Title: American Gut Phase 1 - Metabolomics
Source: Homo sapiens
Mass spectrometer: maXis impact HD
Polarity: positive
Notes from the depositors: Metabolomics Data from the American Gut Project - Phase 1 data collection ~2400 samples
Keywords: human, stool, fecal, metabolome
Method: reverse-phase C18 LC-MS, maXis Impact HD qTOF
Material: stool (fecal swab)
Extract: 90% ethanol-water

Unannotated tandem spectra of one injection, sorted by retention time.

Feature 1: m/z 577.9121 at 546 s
117.091 Th / 100
575.383 Th / 59
324.290 Th / 49
175.136 Th / 40
338.305 Th / 31
283.266 Th / 30
227.204 Th / 26
255.236 Th / 26
291.218 Th / 26
325.083 Th / 25
563.383 Th / 21
107.981 Th / 20
327.335 Th / 19
137.103 Th / 18
244.169 Th / 18
165.173 Th / 17
268.323 Th / 17
307.335 Th / 17
118.095 Th / 16
233.131 Th / 16
176.140 Th / 16
186.130 Th / 16
82.038 Th / 15
225.068 Th / 15
97.068 Th / 15
107.086 Th / 15
108.090 Th / 15
166.130 Th / 15

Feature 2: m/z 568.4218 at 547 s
282.281 Th / 100
565.568 Th / 94
310.311 Th / 85
566.571 Th / 43
309.330 Th / 23
311.316 Th / 20
327.338 Th / 20
281.294 Th / 17
283.283 Th / 17
299.306 Th / 16
175.133 Th / 10
117.091 Th / 9
227.203 Th / 7
300.309 Th / 6
284.290 Th / 3
312.317 Th / 3
109.103 Th / 3
89.058 Th / 2
99.082 Th / 2
146.115 Th / 2
255.235 Th / 2
328.334 Th / 2
204.155 Th / 2

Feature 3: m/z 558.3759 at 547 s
124.090 Th / 100
558.376 Th / 92
87.046 Th / 33
227.207 Th / 24
556.368 Th / 18
515.322 Th / 16
555.451 Th / 16
255.235 Th / 15
493.250 Th / 14
556.466 Th / 13
543.388 Th / 12
545.337 Th / 12
137.138 Th / 11
181.085 Th / 11
225.076 Th / 11
147.124 Th / 11
271.240 Th / 11
428.433 Th / 10
120.091 Th / 10
211.127 Th / 10
375.301 Th / 10
537.496 Th / 10
253.103 Th / 9
485.305 Th / 9
126.088 Th / 9
173.153 Th / 9
233.083 Th / 9
312.289 Th / 9

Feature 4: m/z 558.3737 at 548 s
558.375 Th / 100
124.087 Th / 62
87.045 Th / 19
556.376 Th / 16
515.327 Th / 15
199.170 Th / 11
388.245 Th / 11
261.169 Th / 11
227.196 Th / 8
258.171 Th / 8
81.032 Th / 8
381.770 Th / 8
115.117 Th / 7
121.103 Th / 7
135.105 Th / 7
175.126 Th / 7
222.998 Th / 7
321.248 Th / 7
401.026 Th / 7
126.089 Th / 7
212.209 Th / 7
379.207 Th / 7
76.957 Th / 7
117.084 Th / 7
411.266 Th / 7
137.105 Th / 6
101.095 Th / 6
225.956 Th / 6

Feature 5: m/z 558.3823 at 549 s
124.089 Th / 100
556.381 Th / 93
227.200 Th / 82
165.091 Th / 56
95.087 Th / 45
367.367 Th / 41
87.041 Th / 37
469.313 Th / 36
513.544 Th / 35
204.111 Th / 32
115.073 Th / 31
204.136 Th / 31
189.092 Th / 29
515.315 Th / 27
192.183 Th / 26
200.172 Th / 26
300.289 Th / 26
555.439 Th / 26
270.285 Th / 25
352.828 Th / 24
203.133 Th / 23
302.247 Th / 23
255.145 Th / 22
432.346 Th / 21
555.403 Th / 21
520.206 Th / 20
521.493 Th / 20
555.551 Th / 20

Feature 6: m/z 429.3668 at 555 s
167.071 Th / 100
165.091 Th / 46
151.076 Th / 35
427.301 Th / 23
193.087 Th / 22
189.090 Th / 19
165.056 Th / 17
166.096 Th / 14
177.093 Th / 13
429.371 Th / 13
137.061 Th / 11
207.102 Th / 10
203.106 Th / 9
221.119 Th / 9
149.099 Th / 9
175.075 Th / 8
179.071 Th / 8
277.182 Th / 7
168.076 Th / 7
413.346 Th / 7
204.115 Th / 7
191.108 Th / 6
113.135 Th / 6
166.057 Th / 6
188.093 Th / 5
83.088 Th / 5
231.144 Th / 5
282.893 Th / 5

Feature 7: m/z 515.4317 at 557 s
227.202 Th / 100
512.508 Th / 38
513.448 Th / 29
228.204 Th / 28
86.096 Th / 26
165.088 Th / 26
512.452 Th / 21
513.502 Th / 15
133.085 Th / 13
221.189 Th / 12
87.056 Th / 11
467.367 Th / 11
84.084 Th / 11
213.165 Th / 11
167.074 Th / 11
404.367 Th / 10
513.345 Th / 10
255.238 Th / 9
107.082 Th / 9
203.102 Th / 9
430.386 Th / 8
309.121 Th / 7
431.348 Th / 7
217.180 Th / 7
428.373 Th / 7
429.372 Th / 6
468.356 Th / 6
436.477 Th / 5

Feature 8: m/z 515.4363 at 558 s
227.203 Th / 100
513.508 Th / 15
228.201 Th / 15
171.184 Th / 13
270.275 Th / 13
513.371 Th / 13
189.099 Th / 12
255.229 Th / 11
515.436 Th / 11
339.219 Th / 11
283.262 Th / 11
125.084 Th / 10
171.141 Th / 10
200.174 Th / 10
257.268 Th / 10
176.955 Th / 10
469.314 Th / 9
201.093 Th / 9
251.248 Th / 9
204.114 Th / 8
282.221 Th / 8
301.282 Th / 8
473.291 Th / 8
513.424 Th / 8
256.233 Th / 7
165.094 Th / 7
208.103 Th / 7
252.272 Th / 7

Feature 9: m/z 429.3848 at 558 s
167.071 Th / 100
165.092 Th / 93
151.078 Th / 64
427.303 Th / 63
165.059 Th / 34
168.075 Th / 32
193.089 Th / 32
235.135 Th / 32
217.123 Th / 29
207.105 Th / 29
85.103 Th / 28
189.093 Th / 18
163.111 Th / 17
134.992 Th / 15
292.960 Th / 15
181.094 Th / 14
245.152 Th / 14
403.348 Th / 14
208.148 Th / 13
119.090 Th / 12
305.190 Th / 12
308.259 Th / 12
413.354 Th / 12
113.121 Th / 12
131.088 Th / 12
160.082 Th / 12
179.058 Th / 12
263.169 Th / 12

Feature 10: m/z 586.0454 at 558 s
583.451 Th / 100
233.180 Th / 81
582.876 Th / 81
309.281 Th / 68
582.438 Th / 63
564.352 Th / 60
175.141 Th / 56
309.957 Th / 54
87.041 Th / 53
117.089 Th / 51
496.010 Th / 51
558.021 Th / 50
331.957 Th / 48
291.203 Th / 45
582.282 Th / 40
177.128 Th / 39
302.285 Th / 39
321.182 Th / 39
555.463 Th / 39
509.108 Th / 34
99.080 Th / 33
162.962 Th / 30
160.100 Th / 29
269.942 Th / 29
370.961 Th / 29
559.864 Th / 28
116.078 Th / 26
265.985 Th / 26

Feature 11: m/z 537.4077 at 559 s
537.415 Th / 100
282.280 Th / 54
281.301 Th / 13
283.283 Th / 11
371.101 Th / 11
367.096 Th / 9
280.236 Th / 9
208.038 Th / 7
477.324 Th / 6
457.297 Th / 6
521.422 Th / 6
270.289 Th / 6
534.662 Th / 5
535.299 Th / 5
444.404 Th / 5
184.940 Th / 5
194.038 Th / 5
299.323 Th / 5
534.408 Th / 5
269.979 Th / 4
198.908 Th / 4
255.160 Th / 4
209.012 Th / 4
231.068 Th / 4
456.363 Th / 4
363.186 Th / 4
89.060 Th / 4
211.886 Th / 4

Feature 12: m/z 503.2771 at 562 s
503.283 Th / 100
501.337 Th / 23
501.382 Th / 18
311.296 Th / 14
109.106 Th / 12
399.237 Th / 11
165.091 Th / 10
247.252 Th / 9
99.081 Th / 7
175.131 Th / 7
203.127 Th / 7
265.086 Th / 7
275.104 Th / 6
89.066 Th / 6
337.977 Th / 6
457.307 Th / 6
91.054 Th / 6
167.074 Th / 5
365.320 Th / 5
457.222 Th / 5
458.228 Th / 5
445.315 Th / 5
465.246 Th / 5
175.097 Th / 5
281.106 Th / 4
501.499 Th / 4
139.037 Th / 4
500.446 Th / 4

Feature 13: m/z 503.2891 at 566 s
503.286 Th / 100
495.861 Th / 18
457.287 Th / 17
500.462 Th / 12
501.525 Th / 12
117.050 Th / 9
501.386 Th / 9
231.215 Th / 9
149.100 Th / 9
184.118 Th / 9
430.370 Th / 9
85.065 Th / 8
311.307 Th / 8
151.079 Th / 7
395.985 Th / 7
140.068 Th / 7
501.327 Th / 7
165.098 Th / 7
309.200 Th / 7
240.113 Th / 6
293.177 Th / 6
485.471 Th / 6
323.126 Th / 5
342.242 Th / 5
291.228 Th / 5
352.095 Th / 5
223.169 Th / 5

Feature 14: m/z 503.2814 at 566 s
503.284 Th / 100
457.283 Th / 24
501.349 Th / 20
191.147 Th / 11
311.305 Th / 8
165.099 Th / 7
187.042 Th / 7
333.218 Th / 7
354.236 Th / 6
163.916 Th / 6
207.099 Th / 6
487.400 Th / 6
403.453 Th / 5
501.431 Th / 5
401.237 Th / 5
411.267 Th / 5
478.824 Th / 4
247.816 Th / 4
365.356 Th / 4

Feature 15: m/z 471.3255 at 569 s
471.329 Th / 100
205.116 Th / 9
433.304 Th / 9
437.215 Th / 8
469.305 Th / 8
410.328 Th / 8
203.104 Th / 7
247.221 Th / 7
401.112 Th / 6
469.487 Th / 5
165.090 Th / 5
191.111 Th / 5
355.224 Th / 5

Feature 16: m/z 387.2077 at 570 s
387.203 Th / 100
385.343 Th / 62
385.258 Th / 18
109.066 Th / 16
385.291 Th / 12
185.135 Th / 9
123.079 Th / 9
95.088 Th / 7
97.072 Th / 7
341.199 Th / 7
367.330 Th / 7
225.042 Th / 6
229.051 Th / 6
283.151 Th / 6
119.090 Th / 5
323.035 Th / 5
110.070 Th / 5
191.147 Th / 5
191.174 Th / 4
339.339 Th / 4

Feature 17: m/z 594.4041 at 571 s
594.404 Th / 100
592.424 Th / 32
227.206 Th / 22
283.266 Th / 11
310.311 Th / 10
312.318 Th / 8
347.294 Th / 7
576.562 Th / 6
311.945 Th / 6
157.120 Th / 6
591.946 Th / 6
145.089 Th / 6
284.263 Th / 6
100.083 Th / 6
592.758 Th / 6
570.895 Th / 5
578.156 Th / 5
591.909 Th / 5
236.242 Th / 5
115.089 Th / 5
464.327 Th / 5
177.107 Th / 5
221.135 Th / 5
591.357 Th / 5
327.333 Th / 4
355.311 Th / 4
115.114 Th / 4
324.289 Th / 4

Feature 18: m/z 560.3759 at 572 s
124.087 Th / 100
283.257 Th / 76
199.130 Th / 35
557.414 Th / 34
557.862 Th / 34
131.070 Th / 33
557.378 Th / 33
227.207 Th / 32
117.080 Th / 28
558.375 Th / 28
166.083 Th / 27
515.318 Th / 27
316.861 Th / 25
291.221 Th / 24
310.304 Th / 24
458.279 Th / 24
290.828 Th / 23
309.334 Th / 23
428.361 Th / 23
457.281 Th / 23
504.290 Th / 23
554.016 Th / 23
282.275 Th / 22
343.179 Th / 22
128.073 Th / 19
556.512 Th / 19

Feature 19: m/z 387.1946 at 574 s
387.198 Th / 100
341.196 Th / 23
385.262 Th / 19
385.350 Th / 15
371.308 Th / 11
204.108 Th / 9
385.217 Th / 9
119.037 Th / 8
296.118 Th / 7
175.149 Th / 7
98.068 Th / 6
248.157 Th / 5
339.346 Th / 5
311.291 Th / 5
223.066 Th / 5
89.060 Th / 5
233.134 Th / 5
256.203 Th / 4

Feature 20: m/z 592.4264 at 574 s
592.426 Th / 100
310.313 Th / 78
589.363 Th / 72
227.203 Th / 50
311.315 Th / 46
87.044 Th / 39
590.577 Th / 30
327.331 Th / 30
283.265 Th / 27
133.081 Th / 23
576.553 Th / 23
111.122 Th / 22
86.066 Th / 21
590.366 Th / 21
225.050 Th / 21
590.542 Th / 21
117.092 Th / 19
214.957 Th / 19
329.347 Th / 18
284.265 Th / 17
328.341 Th / 17
321.165 Th / 17
435.184 Th / 17
177.105 Th / 16
269.253 Th / 16
287.142 Th / 16
428.371 Th / 16
590.732 Th / 15

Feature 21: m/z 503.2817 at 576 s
503.287 Th / 100
501.342 Th / 10
411.272 Th / 8
194.108 Th / 8
399.241 Th / 7
501.378 Th / 5
501.296 Th / 5
124.089 Th / 4
190.910 Th / 4
165.091 Th / 4
459.352 Th / 4
299.167 Th / 4
264.259 Th / 4
282.823 Th / 3
457.296 Th / 3
200.965 Th / 3

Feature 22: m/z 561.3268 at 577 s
559.383 Th / 100
561.325 Th / 86
124.085 Th / 28
559.516 Th / 17
515.324 Th / 15
310.311 Th / 14
516.319 Th / 8
283.262 Th / 7
229.105 Th / 6
282.277 Th / 6
88.043 Th / 5
280.260 Th / 5
283.161 Th / 5
137.107 Th / 5
327.330 Th / 5
371.363 Th / 5
515.155 Th / 5
329.221 Th / 5
444.385 Th / 5
129.102 Th / 4
255.152 Th / 4
457.278 Th / 4
309.325 Th / 4
353.235 Th / 4
395.191 Th / 4
516.274 Th / 4
559.273 Th / 4
437.224 Th / 4

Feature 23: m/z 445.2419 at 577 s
445.238 Th / 100
443.319 Th / 27
159.073 Th / 11
167.074 Th / 7
442.743 Th / 7
125.101 Th / 6
225.038 Th / 6
442.457 Th / 6
353.224 Th / 6
443.243 Th / 6
81.071 Th / 5
299.161 Th / 5
431.279 Th / 5
429.362 Th / 4

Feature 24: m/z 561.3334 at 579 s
559.382 Th / 100
561.326 Th / 100
124.089 Th / 38
310.313 Th / 21
515.322 Th / 11
282.279 Th / 10
559.513 Th / 10
317.239 Th / 7
543.408 Th / 7
337.242 Th / 6
256.234 Th / 5
357.193 Th / 5
353.234 Th / 5
558.360 Th / 5
311.185 Th / 4
343.338 Th / 4
547.550 Th / 4

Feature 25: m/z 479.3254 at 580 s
98.985 Th / 100
479.326 Th / 79
268.174 Th / 13
435.366 Th / 13
267.171 Th / 11
311.138 Th / 10
117.093 Th / 9
283.273 Th / 8
455.297 Th / 8
477.286 Th / 8
241.229 Th / 7
477.438 Th / 6
203.130 Th / 6
228.227 Th / 6
476.323 Th / 5
283.163 Th / 5
347.143 Th / 5
218.113 Th / 5
235.134 Th / 5
437.340 Th / 4

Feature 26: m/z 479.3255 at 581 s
98.985 Th / 100
479.321 Th / 77
435.361 Th / 18
87.042 Th / 10
226.230 Th / 9
477.271 Th / 7
422.239 Th / 6
89.060 Th / 6
267.162 Th / 6
194.083 Th / 6
137.044 Th / 5
167.075 Th / 5
436.363 Th / 5
476.433 Th / 5
203.127 Th / 5
254.077 Th / 5
421.059 Th / 4
311.133 Th / 4
436.394 Th / 4
477.195 Th / 4
477.160 Th / 3

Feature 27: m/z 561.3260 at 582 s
559.380 Th / 100
561.323 Th / 98
124.090 Th / 21
282.280 Th / 13
310.310 Th / 13
515.293 Th / 10
311.305 Th / 8
443.771 Th / 8
559.516 Th / 7
241.114 Th / 7
546.523 Th / 7
349.258 Th / 6
246.004 Th / 6
454.422 Th / 6
558.428 Th / 6
282.194 Th / 5
557.373 Th / 5
281.296 Th / 5
457.278 Th / 5
526.801 Th / 5
222.120 Th / 4
310.249 Th / 4
327.332 Th / 3
347.034 Th / 3
458.286 Th / 3
285.883 Th / 3

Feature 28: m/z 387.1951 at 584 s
341.192 Th / 100
385.253 Th / 37
339.372 Th / 28
385.303 Th / 28
339.339 Th / 26
385.208 Th / 25
385.347 Th / 24
283.147 Th / 22

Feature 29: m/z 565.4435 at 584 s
565.443 Th / 100
563.374 Th / 23
562.321 Th / 21
310.315 Th / 18
282.283 Th / 17
563.317 Th / 12
311.314 Th / 9
311.289 Th / 8
299.302 Th / 8
388.281 Th / 8
98.985 Th / 7
562.541 Th / 6
283.282 Th / 6
491.676 Th / 6
562.259 Th / 6
101.098 Th / 6
132.103 Th / 6
397.106 Th / 5
405.308 Th / 5
283.248 Th / 5
403.179 Th / 5
456.390 Th / 5
546.521 Th / 5
86.096 Th / 5
467.095 Th / 5
331.256 Th / 4
309.310 Th / 4
312.302 Th / 4

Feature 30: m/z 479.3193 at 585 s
98.984 Th / 100
479.324 Th / 64
311.135 Th / 13
116.996 Th / 10
267.170 Th / 9
267.194 Th / 8
311.097 Th / 8
436.366 Th / 7
256.271 Th / 7
415.505 Th / 6
459.281 Th / 6
238.807 Th / 6
87.043 Th / 5
240.043 Th / 5
431.356 Th / 5
419.233 Th / 5
476.314 Th / 5
432.347 Th / 4
477.437 Th / 4
213.138 Th / 4
460.381 Th / 4
80.975 Th / 4

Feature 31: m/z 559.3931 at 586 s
125.091 Th / 100
311.293 Th / 94
124.088 Th / 91
85.105 Th / 68
541.263 Th / 55
556.442 Th / 52
83.087 Th / 50
515.299 Th / 45
457.286 Th / 44
557.553 Th / 44
543.501 Th / 41
87.045 Th / 39
512.775 Th / 39
399.316 Th / 36
135.117 Th / 33
513.393 Th / 33
149.131 Th / 32
556.359 Th / 30
147.061 Th / 29
469.311 Th / 27
518.123 Th / 26
557.440 Th / 24

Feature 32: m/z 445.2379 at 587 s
445.242 Th / 100
443.336 Th / 19
443.291 Th / 12
360.050 Th / 10
341.199 Th / 9
344.264 Th / 7
443.391 Th / 6
133.085 Th / 6
220.949 Th / 5
377.019 Th / 5
353.237 Th / 5
81.071 Th / 5
155.068 Th / 5
429.090 Th / 4
443.215 Th / 4
399.235 Th / 4
407.201 Th / 4
333.156 Th / 4

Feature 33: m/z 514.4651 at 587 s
512.445 Th / 100
165.094 Th / 92
228.250 Th / 75
256.269 Th / 75
512.381 Th / 73
512.502 Th / 59
169.193 Th / 52
157.125 Th / 50
84.081 Th / 48
173.068 Th / 42
133.089 Th / 41
97.102 Th / 39
291.198 Th / 39
282.094 Th / 36
429.365 Th / 33
466.394 Th / 31
428.369 Th / 30
208.912 Th / 28
429.327 Th / 27
470.198 Th / 27
507.485 Th / 27
511.252 Th / 27

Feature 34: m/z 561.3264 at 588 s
561.323 Th / 100
559.377 Th / 96
559.510 Th / 19
559.446 Th / 11
515.337 Th / 9
124.090 Th / 9
282.280 Th / 8
284.261 Th / 6
538.884 Th / 6
174.966 Th / 5
256.226 Th / 5
283.266 Th / 5
490.290 Th / 5
558.367 Th / 5
516.328 Th / 5
310.314 Th / 5
255.236 Th / 4
281.294 Th / 4
299.306 Th / 4
379.208 Th / 4
541.271 Th / 4
542.396 Th / 4
547.129 Th / 4
237.141 Th / 4
547.342 Th / 4
363.162 Th / 3
543.238 Th / 3
558.453 Th / 3

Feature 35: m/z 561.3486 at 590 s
559.382 Th / 100
124.087 Th / 20
559.504 Th / 15
515.320 Th / 12
516.321 Th / 10
282.278 Th / 10
146.110 Th / 8
429.369 Th / 7
87.083 Th / 7
299.306 Th / 7
310.311 Th / 7
559.661 Th / 7
559.562 Th / 7
281.149 Th / 6
376.828 Th / 6
482.410 Th / 6
558.332 Th / 5
558.463 Th / 4
283.270 Th / 4

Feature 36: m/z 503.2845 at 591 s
503.280 Th / 100
480.057 Th / 18
241.115 Th / 9
399.218 Th / 8
426.370 Th / 8
243.124 Th / 6
393.078 Th / 6
501.301 Th / 6
501.373 Th / 6
443.292 Th / 5
458.277 Th / 5
429.381 Th / 5
165.091 Th / 4
238.214 Th / 4
359.205 Th / 4
500.360 Th / 4
501.434 Th / 4
264.177 Th / 4

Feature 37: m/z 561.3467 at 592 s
559.379 Th / 100
124.089 Th / 42
282.279 Th / 27
515.320 Th / 24
196.966 Th / 20
516.324 Th / 14
310.310 Th / 12
134.060 Th / 12
546.533 Th / 11
559.333 Th / 11
559.844 Th / 10
226.110 Th / 10
205.123 Th / 9
558.975 Th / 8
121.099 Th / 8
435.722 Th / 7
479.311 Th / 6
559.537 Th / 6

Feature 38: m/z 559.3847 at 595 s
557.408 Th / 100
556.384 Th / 58
557.354 Th / 53
557.102 Th / 49
515.329 Th / 46
513.149 Th / 43
145.090 Th / 39
355.245 Th / 39
457.210 Th / 38
516.335 Th / 38
550.518 Th / 38
152.060 Th / 36
512.356 Th / 35
259.242 Th / 33
513.326 Th / 33
87.048 Th / 32
292.163 Th / 32
299.152 Th / 32
411.265 Th / 32
117.093 Th / 31
225.047 Th / 31
401.220 Th / 30
533.377 Th / 30
124.088 Th / 28
457.280 Th / 28
137.132 Th / 22
367.340 Th / 22
488.221 Th / 21

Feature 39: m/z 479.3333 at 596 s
479.330 Th / 100
98.986 Th / 78
267.169 Th / 28
124.933 Th / 23
226.238 Th / 11
116.991 Th / 10
461.030 Th / 9
151.075 Th / 9
239.150 Th / 9
435.365 Th / 8
285.258 Th / 8
342.312 Th / 8
89.059 Th / 6

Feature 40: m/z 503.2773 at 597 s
457.291 Th / 100
501.351 Th / 72
501.387 Th / 72
165.090 Th / 44
501.306 Th / 44
318.319 Th / 43
437.198 Th / 43
315.203 Th / 41
166.098 Th / 38
500.431 Th / 34
386.950 Th / 33
501.450 Th / 33
500.464 Th / 31
459.356 Th / 29
445.359 Th / 28
438.967 Th / 26

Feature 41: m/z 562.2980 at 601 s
559.380 Th / 100
560.385 Th / 25
515.317 Th / 15
283.286 Th / 10
137.134 Th / 9
559.504 Th / 9
560.494 Th / 8
282.271 Th / 8
560.424 Th / 8
270.171 Th / 7
515.515 Th / 7
282.295 Th / 7
457.294 Th / 7
560.534 Th / 6
385.161 Th / 6
215.169 Th / 6
560.139 Th / 6
559.311 Th / 6
310.312 Th / 5
514.374 Th / 5
479.319 Th / 5
487.109 Th / 4
501.361 Th / 4

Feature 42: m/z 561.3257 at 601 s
559.380 Th / 100
561.323 Th / 94
457.271 Th / 21
282.278 Th / 17
125.082 Th / 11
399.242 Th / 10
559.520 Th / 10
499.327 Th / 8
559.747 Th / 7
558.580 Th / 7
558.503 Th / 6
559.241 Th / 6
558.277 Th / 5
164.085 Th / 5
310.311 Th / 5

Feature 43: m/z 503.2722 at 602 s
501.385 Th / 100
97.099 Th / 52
166.094 Th / 52
80.948 Th / 47
241.100 Th / 44
416.247 Th / 44
457.274 Th / 42
165.101 Th / 39
151.149 Th / 36
311.292 Th / 33
457.945 Th / 32
332.101 Th / 30
431.390 Th / 30
459.298 Th / 27
399.219 Th / 26

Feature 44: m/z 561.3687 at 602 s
559.379 Th / 100
561.373 Th / 35
559.524 Th / 13
283.993 Th / 13
262.269 Th / 12
458.208 Th / 12
480.994 Th / 9
517.323 Th / 9
280.265 Th / 8
282.285 Th / 8
125.087 Th / 8
559.219 Th / 8
515.381 Th / 8
85.037 Th / 7
515.419 Th / 7
469.304 Th / 7
558.368 Th / 6
98.988 Th / 6
341.185 Th / 6

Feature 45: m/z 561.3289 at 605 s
561.325 Th / 100
559.380 Th / 70
515.322 Th / 17
310.303 Th / 10
559.515 Th / 10
272.184 Th / 9
558.364 Th / 8
283.258 Th / 7
403.221 Th / 7
558.939 Th / 6
559.106 Th / 6
518.127 Th / 5
282.282 Th / 5
451.079 Th / 5
541.394 Th / 4
183.062 Th / 4
458.279 Th / 4
473.268 Th / 4
553.489 Th / 4
124.076 Th / 3
555.278 Th / 3

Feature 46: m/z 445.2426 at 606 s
445.242 Th / 100
443.337 Th / 28
443.291 Th / 22
399.229 Th / 19
142.905 Th / 13
442.445 Th / 8
215.174 Th / 7
225.020 Th / 7
345.199 Th / 7
399.165 Th / 7
377.174 Th / 6
443.250 Th / 6
404.973 Th / 6

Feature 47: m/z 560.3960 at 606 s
165.092 Th / 100
515.324 Th / 84
87.044 Th / 58
124.086 Th / 58
479.328 Th / 55
371.220 Th / 50
500.446 Th / 47
371.297 Th / 45
528.034 Th / 45
558.439 Th / 44
421.233 Th / 42
179.835 Th / 37
557.412 Th / 37
293.291 Th / 35
394.010 Th / 35
545.547 Th / 34
457.261 Th / 31
411.276 Th / 29
513.334 Th / 29

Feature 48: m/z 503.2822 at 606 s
503.287 Th / 100
501.331 Th / 21
457.312 Th / 13
501.379 Th / 12
458.283 Th / 10
295.226 Th / 10
501.440 Th / 10
284.299 Th / 9
457.269 Th / 9
274.163 Th / 8
358.200 Th / 8
432.324 Th / 8
283.161 Th / 7
80.948 Th / 7
483.369 Th / 7
353.228 Th / 6
481.009 Th / 5

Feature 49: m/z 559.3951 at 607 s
515.315 Th / 100
457.292 Th / 33
470.399 Th / 32
467.395 Th / 28
407.425 Th / 27
467.330 Th / 26
516.325 Th / 26
429.374 Th / 25
514.996 Th / 25
557.252 Th / 22
133.087 Th / 20
336.365 Th / 19
87.044 Th / 18
557.381 Th / 18
409.008 Th / 17
499.524 Th / 17
204.138 Th / 16

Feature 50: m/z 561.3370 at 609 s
559.380 Th / 100
559.515 Th / 26
389.261 Th / 13
559.441 Th / 13
558.364 Th / 13
515.313 Th / 12
327.316 Th / 10
457.277 Th / 9
554.215 Th / 9
500.448 Th / 8
473.270 Th / 7
495.252 Th / 6
227.083 Th / 6

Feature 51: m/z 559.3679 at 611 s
87.045 Th / 100
515.322 Th / 98
254.154 Th / 77
126.068 Th / 64
222.981 Th / 59
132.081 Th / 52
515.130 Th / 50
203.123 Th / 44
311.295 Th / 44
538.425 Th / 39
538.989 Th / 37
557.393 Th / 37
516.311 Th / 36
557.293 Th / 33
86.100 Th / 31
457.276 Th / 31
488.338 Th / 31
429.370 Th / 30
510.167 Th / 25
